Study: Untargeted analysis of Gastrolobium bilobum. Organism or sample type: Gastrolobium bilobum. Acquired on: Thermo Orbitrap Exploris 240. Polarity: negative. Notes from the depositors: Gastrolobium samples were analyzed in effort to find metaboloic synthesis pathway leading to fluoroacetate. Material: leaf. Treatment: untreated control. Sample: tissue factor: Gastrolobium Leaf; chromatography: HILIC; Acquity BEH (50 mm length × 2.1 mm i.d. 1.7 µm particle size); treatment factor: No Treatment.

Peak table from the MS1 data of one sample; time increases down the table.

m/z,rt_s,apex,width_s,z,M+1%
50.5672,125,1.0e5,1,-,-
447.1357,125,8.9e4,1,-,-
509.0208,125,8.7e4,1,-,-
472.0917,125,8.7e4,1,-,-
477.1460,125,8.2e4,1,-,-
445.0731,125,6.8e4,1,-,-
173.0092,125,4.8e4,1,-,-
182.9996,125,7.0e4,1,-,-
80.0016,125,5.2e4,6,-,-
418.1203,125,5.4e5,1,1,13
469.1175,125,4.7e5,1,1,19
355.1246,125,2.2e5,1,-,-
391.1015,125,2.0e5,1,-,-
393.0986,125,7.4e4,1,-,-
547.1877,125,6.6e4,1,-,-
227.0534,125,6.1e4,2,-,-
519.1142,125,5.4e4,1,-,-
225.0615,125,3.0e5,1,-,-
180.9730,125,1.6e5,1,-,-
215.0328,125,7.8e4,1,-,-
242.0517,125,7.1e4,1,-,-
129.9758,125,1.6e5,1,-,-
462.8784,125,5.3e4,1,-,-
146.9659,125,3.3e5,1,-,-
276.0337,125,1.7e5,1,-,-
259.0436,125,1.4e5,1,-,-
68.9958,125,1.1e5,2,-,-
89.0244,126,5.7e5,8,-,-
359.1196,126,5.1e5,1,1,17
376.1098,126,2.6e5,1,1,20
427.1069,126,1.9e5,1,-,-
417.0115,126,6.1e4,1,-,-
321.0827,126,6.0e4,1,-,-
172.9579,126,4.8e4,1,-,-
349.0239,126,1.5e5,1,-,-
349.0907,126,1.5e5,1,-,-
230.0394,126,4.8e5,1,-,-
459.1832,126,2.4e5,1,-,-
189.0881,126,2.2e5,1,-,-
150.0489,126,5.5e4,2,-,-
281.0367,126,3.4e5,1,-,-
203.0206,126,1.2e5,1,-,-
319.0268,126,6.3e4,1,-,-
273.1205,126,6.1e4,1,-,-
349.0757,126,5.9e4,1,-,-
203.1037,126,1.7e5,1,-,-
549.1516,126,9.3e4,1,-,-
467.9701,126,5.3e4,1,-,-
381.1006,126,5.4e5,1,1,12
285.9899,126,4.7e5,1,1,17
329.0579,126,3.8e5,1,-,-
481.1642,126,1.7e5,1,-,-
449.0879,126,1.3e5,1,-,-
128.0353,126,1.2e5,1,-,-
109.0407,126,1.0e5,1,-,-
259.0547,126,9.9e4,1,-,-
491.1195,126,8.3e4,1,-,-
146.0590,126,7.6e4,1,-,-
268.9633,126,7.2e4,1,-,-
325.1253,126,7.0e4,1,-,-
459.0435,126,7.0e4,1,-,-
311.0473,126,6.7e4,1,-,-
208.0575,126,6.2e4,1,-,-
229.0230,126,5.3e4,1,-,-
391.0560,126,1.8e5,1,-,-
193.0354,126,1.5e5,6,-,-
432.0592,126,1.4e5,1,-,-
273.0205,126,7.3e4,2,-,-
181.0386,126,6.8e4,1,-,-
330.0011,126,6.3e4,1,-,-
105.0193,127,9.2e4,3,-,-
501.1937,127,5.6e4,1,-,-
114.9899,127,4.9e4,2,-,-
211.0710,127,4.8e4,1,-,-
299.0973,127,2.5e5,1,-,-
288.0311,127,2.3e5,1,-,-
343.0984,127,2.2e5,1,-,-
272.0866,127,1.9e5,1,-,-
290.9688,127,1.8e5,1,-,-
277.1154,127,1.7e5,1,-,-
367.0849,127,1.0e5,1,-,-
411.0860,127,9.8e4,1,-,-
239.0651,127,8.7e4,2,-,-
207.0511,127,8.2e4,5,-,-
270.0207,127,8.0e4,1,-,-
172.0228,127,1.6e5,1,-,-
245.9631,127,1.5e5,1,-,-
68.9959,127,1.0e5,1,-,-
267.0210,127,1.0e5,1,-,-
236.0776,127,1.9e5,1,-,-
397.0703,127,1.6e5,1,-,-
311.0222,127,1.6e5,1,-,-
143.9520,127,1.3e5,2,-,-
203.9366,127,1.3e5,2,-,-
258.0706,127,1.3e5,1,-,-
248.9216,127,9.3e4,1,-,-
441.0713,127,9.3e4,1,-,-
173.0091,127,9.2e4,4,-,-
305.0490,127,7.4e4,1,-,-
142.9446,127,6.9e4,2,-,-
